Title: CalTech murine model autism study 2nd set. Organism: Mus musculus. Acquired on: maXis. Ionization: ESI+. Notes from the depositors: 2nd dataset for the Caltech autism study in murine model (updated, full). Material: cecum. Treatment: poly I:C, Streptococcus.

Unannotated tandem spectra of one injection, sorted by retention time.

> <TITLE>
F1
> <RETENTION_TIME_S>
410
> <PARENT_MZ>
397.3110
85.0284 0.14
119.0857 0.10
121.1021 0.16
135.1177 0.13
149.1313 0.10
151.1497 0.10
161.1315 0.21
215.1409 0.11
227.1753 0.10
233.1499 0.10
243.1803 0.14
273.1818 0.12
369.2042 0.10
379.3112 0.21
380.3187 0.20
395.2021 0.10
395.3238 0.13
397.3145 1.00
END

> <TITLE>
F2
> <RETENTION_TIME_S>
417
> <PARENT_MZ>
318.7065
109.1023 0.07
135.1163 0.06
175.1473 0.06
239.1550 0.07
248.1612 0.25
257.1736 0.11
266.1719 0.14
286.6873 0.11
295.6939 0.17
304.6935 0.08
305.2062 0.07
307.1989 1.00
307.7016 0.34
308.1972 0.10
316.2043 0.23
316.3184 0.06
316.7083 0.09
318.7056 0.06
END

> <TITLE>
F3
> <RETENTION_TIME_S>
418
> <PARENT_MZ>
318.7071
93.0702 0.05
133.1017 0.12
227.1379 0.05
230.1508 0.06
239.1572 0.19
248.1634 0.19
257.1658 0.14
266.1738 0.15
286.6869 0.06
295.6872 0.08
304.6924 0.15
305.1944 0.07
307.1996 1.00
307.7007 0.26
308.2028 0.17
309.1942 0.06
316.2081 0.25
316.7048 0.11
END

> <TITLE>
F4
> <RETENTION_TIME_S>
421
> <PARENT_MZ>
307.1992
107.0934 0.15
161.1318 0.15
168.0667 0.15
192.1303 0.16
201.1637 0.16
213.2383 0.14
224.1242 0.17
230.1547 0.16
234.7467 0.20
248.1651 0.39
257.1693 0.35
266.1719 0.21
286.6836 0.33
295.6947 0.29
295.8678 0.17
304.6999 0.21
305.6741 0.24
307.1977 1.00
END

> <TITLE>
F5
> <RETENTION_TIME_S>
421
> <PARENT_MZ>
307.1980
97.9927 0.75
109.1042 0.89
119.0862 0.71
121.0987 0.95
134.0143 0.51
135.1159 1.00
149.1030 0.51
224.1507 0.56
226.1318 0.51
229.1922 0.52
265.1515 0.56
266.1745 0.95
267.1608 0.56
269.2251 0.51
286.6833 0.62
288.1899 0.51
295.6827 0.64
304.7025 0.54
END

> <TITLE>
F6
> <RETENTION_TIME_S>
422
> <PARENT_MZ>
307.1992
145.0710 0.38
148.9631 0.49
154.9937 0.62
161.1327 0.55
171.1012 0.39
180.1018 0.58
213.2418 0.41
221.1262 0.38
248.1549 0.61
257.1606 0.82
266.1687 1.00
273.2172 0.47
274.1634 0.39
292.2130 0.40
304.6923 0.62
305.1430 0.49
305.1869 0.68
305.3043 0.40
END

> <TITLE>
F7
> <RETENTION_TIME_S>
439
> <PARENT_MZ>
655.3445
98.9833 0.07
109.0295 0.07
127.0359 0.07
171.0082 0.05
173.0218 0.08
207.0072 0.14
225.0145 0.04
243.0278 0.07
263.0313 0.05
281.0422 0.14
293.2150 0.05
317.0295 0.06
317.0628 1.00
327.2878 0.04
563.3027 0.14
564.2971 0.04
652.3677 0.04
653.3574 0.12
END

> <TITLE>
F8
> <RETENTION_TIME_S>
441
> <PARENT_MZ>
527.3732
119.0874 0.31
121.1035 0.25
133.1004 0.29
147.1186 0.23
149.1318 0.60
189.1619 0.72
205.1565 0.36
207.1735 0.99
213.1614 0.22
215.1786 0.20
219.1743 0.20
409.3467 0.27
421.3420 0.52
439.3575 1.00
440.3603 0.41
497.3547 0.32
524.2806 0.20
527.3785 0.63
END

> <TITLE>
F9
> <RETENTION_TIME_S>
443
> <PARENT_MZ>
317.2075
109.1046 0.26
149.0949 0.17
163.1482 0.33
171.0359 0.17
175.1469 0.29
223.0645 0.18
233.1539 0.26
263.2407 0.21
275.1945 0.18
276.1869 0.19
280.0372 0.26
289.6808 0.22
298.3091 0.70
303.6798 0.19
306.1922 0.18
306.6885 0.40
315.1907 0.38
317.2076 1.00
END

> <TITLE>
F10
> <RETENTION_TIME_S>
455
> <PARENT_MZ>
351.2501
93.0682 0.08
111.0456 0.09
123.0418 0.07
162.1375 0.08
203.1776 0.08
232.1357 0.10
307.7032 0.08
311.1847 0.10
315.1362 0.07
327.6726 0.10
331.1957 0.08
334.2135 0.07
334.3002 0.07
335.1668 0.09
349.1983 0.09
349.2313 0.91
349.3180 0.10
351.2485 1.00
END

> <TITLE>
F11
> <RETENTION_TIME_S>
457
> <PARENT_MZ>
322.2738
81.0692 0.26
107.0817 0.13
109.1061 0.13
123.1199 0.18
132.1566 0.13
135.0811 0.15
137.0886 0.18
147.1178 0.13
155.0090 0.16
163.1460 0.15
165.1134 0.15
202.1880 0.21
263.1457 0.17
284.9507 0.21
303.2287 0.17
305.2444 0.23
320.2635 0.17
322.2775 1.00
END

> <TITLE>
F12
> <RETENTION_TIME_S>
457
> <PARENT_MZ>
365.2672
83.0511 0.13
135.0830 0.10
143.0829 0.13
163.0342 0.09
163.1132 0.14
174.0402 0.11
175.0788 0.11
217.0744 0.13
235.1019 0.25
289.1492 0.18
291.1016 0.10
305.2513 0.11
307.1510 0.67
308.1550 0.24
363.2116 0.24
363.2523 0.92
363.2876 0.22
365.2675 1.00
END

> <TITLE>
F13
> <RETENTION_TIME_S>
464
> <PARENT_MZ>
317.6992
211.0659 0.06
229.1435 0.06
238.1503 0.15
247.1516 0.25
256.1615 0.20
265.1649 0.17
266.1707 0.05
274.1812 0.05
294.6787 0.11
295.1841 0.12
303.6903 0.32
304.1919 0.24
306.1914 1.00
306.6916 0.37
307.1916 0.16
309.1326 0.05
315.1960 0.75
315.6970 0.36
END

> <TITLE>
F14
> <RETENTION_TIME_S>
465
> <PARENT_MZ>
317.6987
93.0711 0.05
121.1053 0.05
180.0985 0.07
199.1523 0.06
236.1425 0.06
238.1478 0.11
247.1545 0.26
256.1664 0.05
265.1632 0.09
294.6870 0.14
303.6882 0.34
304.1924 0.15
306.1924 1.00
306.6927 0.54
307.1937 0.10
315.1951 0.88
315.6958 0.41
316.1956 0.12
END

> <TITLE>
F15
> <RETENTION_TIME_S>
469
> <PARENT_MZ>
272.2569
168.9643 0.07
184.1113 0.05
210.1294 0.10
226.1172 0.06
229.1232 0.07
241.2371 0.05
243.1425 0.08
243.1931 0.18
244.2634 0.47
245.2663 0.12
250.1595 0.05
251.1415 0.09
254.2437 0.09
261.1454 0.08
262.1154 0.05
263.1339 0.09
269.1486 0.07
272.2545 1.00
END

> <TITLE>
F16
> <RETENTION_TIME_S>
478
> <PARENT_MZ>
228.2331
88.0737 0.08
116.9854 0.09
121.1009 0.09
130.0464 0.14
147.0449 0.09
156.0444 0.11
160.0843 0.09
172.0712 0.11
181.9399 0.09
204.1305 0.11
208.2202 0.08
210.9140 0.09
221.0305 0.10
226.1480 0.11
228.2332 1.00
END

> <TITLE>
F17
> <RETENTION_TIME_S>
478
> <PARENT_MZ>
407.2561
81.0699 0.25
83.0922 0.14
102.0837 0.14
112.9999 0.88
123.0435 0.16
148.0890 0.11
159.1181 0.14
169.0276 1.00
177.1591 0.11
187.0397 0.41
214.1737 0.12
277.2571 0.15
321.2511 0.12
353.1982 0.16
382.1738 0.12
389.2983 0.15
391.2801 0.14
391.3228 0.47
END

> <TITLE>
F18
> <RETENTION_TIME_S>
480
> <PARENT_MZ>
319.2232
92.9224 0.50
169.9586 0.62
173.0486 0.43
184.0439 0.30
192.0310 0.31
203.1825 0.30
218.8766 0.32
220.1161 0.46
230.1212 0.41
237.1353 0.35
268.1257 0.41
275.1845 0.38
277.1626 0.34
286.6833 1.00
289.1140 0.42
294.6759 0.53
298.6878 0.31
306.6931 0.38
END

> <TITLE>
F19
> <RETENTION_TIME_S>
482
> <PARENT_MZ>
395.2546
83.0872 0.09
95.0805 0.04
107.0878 0.03
109.1013 0.05
111.1133 0.06
112.9996 0.32
119.0813 0.04
135.1005 0.03
155.0116 0.06
159.1185 0.03
169.0254 1.00
189.1583 0.04
271.1942 0.03
283.2610 0.06
377.1369 0.03
390.7860 0.04
393.3522 0.06
395.2574 0.29
END

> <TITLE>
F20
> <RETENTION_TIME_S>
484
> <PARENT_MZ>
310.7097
81.0686 0.17
131.0891 0.15
175.1452 0.30
193.1315 0.15
222.1546 0.20
231.1589 0.35
240.1590 0.61
249.1669 0.15
286.6943 0.15
298.1758 0.20
298.1943 0.17
299.2022 1.00
299.7031 0.56
299.9149 0.15
307.1800 0.15
308.2156 0.25
309.1208 0.30
309.1670 0.16
END

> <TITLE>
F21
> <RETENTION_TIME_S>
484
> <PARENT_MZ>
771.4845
152.0808 0.01
201.1669 0.01
243.1224 0.01
283.2556 0.01
408.3098 0.01
419.2200 0.01
442.4035 0.01
455.3590 0.02
524.2791 0.01
621.7918 0.01
685.3777 0.02
686.4738 0.01
753.4466 0.01
756.4309 0.02
767.5373 0.02
768.5449 0.02
768.5820 0.01
771.4875 1.00
END

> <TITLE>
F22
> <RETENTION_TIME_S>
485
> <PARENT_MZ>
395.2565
86.0948 0.04
97.1038 0.07
109.0996 0.06
113.0017 0.22
135.1138 0.04
155.0116 0.07
169.0254 1.00
173.1348 0.05
207.2086 0.08
265.2508 0.03
283.2632 0.11
285.2948 0.04
305.1147 0.04
361.9388 0.04
378.7284 0.04
393.1880 0.06
393.3091 0.05
395.2562 0.25
END

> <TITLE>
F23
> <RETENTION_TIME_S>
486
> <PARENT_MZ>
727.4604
94.8782 0.01
180.1052 0.01
199.0937 0.02
204.0868 0.01
287.1454 0.01
306.1500 0.01
463.2421 0.01
500.3372 0.01
544.3030 0.01
549.2516 0.01
641.3482 0.02
670.0907 0.01
711.3491 0.01
723.4451 0.01
723.5054 0.02
724.4407 0.02
725.4954 0.02
727.4597 1.00
END

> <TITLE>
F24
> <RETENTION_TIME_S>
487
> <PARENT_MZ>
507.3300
145.0858 0.21
146.0915 0.01
155.0061 0.03
225.0558 0.01
259.1224 0.01
281.0789 0.05
287.1472 0.02
301.1384 0.01
421.2162 0.01
422.2300 0.02
453.2604 0.01
475.3233 0.01
488.3088 0.01
493.2950 0.05
504.2955 0.01
504.4053 0.01
505.3481 0.03
507.3295 1.00
END

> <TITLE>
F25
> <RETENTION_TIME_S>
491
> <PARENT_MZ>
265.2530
95.0861 0.27
100.9909 0.12
107.0884 0.10
121.1035 0.32
135.1153 0.17
137.1402 0.13
143.1430 0.10
163.1439 0.10
168.1430 0.10
188.1243 0.11
191.1916 0.12
234.1782 0.12
235.1555 0.09
247.0025 0.12
247.2492 0.24
253.1499 0.11
263.2369 0.10
265.2491 1.00
END

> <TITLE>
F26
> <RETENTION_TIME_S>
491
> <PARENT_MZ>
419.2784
85.0664 0.02
121.1005 0.03
125.0894 0.02
163.1439 0.03
191.1851 0.02
198.1312 0.03
205.1963 0.02
299.1184 0.02
339.2234 0.04
340.2193 0.03
357.2291 0.03
358.2323 0.03
371.2155 0.02
385.3535 0.05
399.3330 0.03
400.3286 0.05
417.2358 0.15
419.2780 1.00
END

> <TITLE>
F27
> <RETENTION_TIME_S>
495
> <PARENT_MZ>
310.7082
97.9928 0.06
133.1011 0.07
161.1315 0.08
175.1488 0.10
220.1503 0.06
231.1603 0.22
240.1607 0.40
249.1691 0.22
258.1737 0.08
264.2708 0.06
292.2612 0.62
293.2659 0.08
296.6987 0.06
299.2005 1.00
299.7030 0.36
300.2058 0.07
308.2039 0.24
308.7108 0.07
END

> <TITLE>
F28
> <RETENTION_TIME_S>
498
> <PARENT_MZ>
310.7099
97.9921 0.12
116.0033 0.08
121.1036 0.06
159.1159 0.06
222.1529 0.09
231.1608 0.22
240.1643 0.79
241.1649 0.06
249.1705 0.20
258.1749 0.05
288.1957 0.08
292.2642 0.32
296.6982 0.08
299.2010 1.00
299.7030 0.40
300.2055 0.16
308.2070 0.35
308.6985 0.09
END

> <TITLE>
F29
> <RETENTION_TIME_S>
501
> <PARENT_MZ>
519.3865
423.3577 0.21
441.3692 0.38
481.3648 1.00
482.3602 0.23
487.3658 0.78
487.8674 0.37
488.3645 0.11
496.3698 0.69
496.8739 0.54
497.3354 0.13
497.3739 0.11
498.8687 0.64
499.3698 0.37
499.8795 0.14
503.3455 0.12
507.8764 0.27
515.3443 0.12
517.2902 0.11
END

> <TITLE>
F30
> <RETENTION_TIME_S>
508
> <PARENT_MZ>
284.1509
97.9898 0.09
143.0836 0.11
179.0354 0.09
180.0660 0.12
186.9670 0.09
188.0749 0.18
192.9881 0.08
219.2023 0.10
222.8800 0.09
224.1323 0.19
231.1408 0.17
233.1382 0.12
245.1337 0.17
254.1448 1.00
261.1461 0.10
266.1441 0.22
282.2487 0.16
284.1511 0.75
END
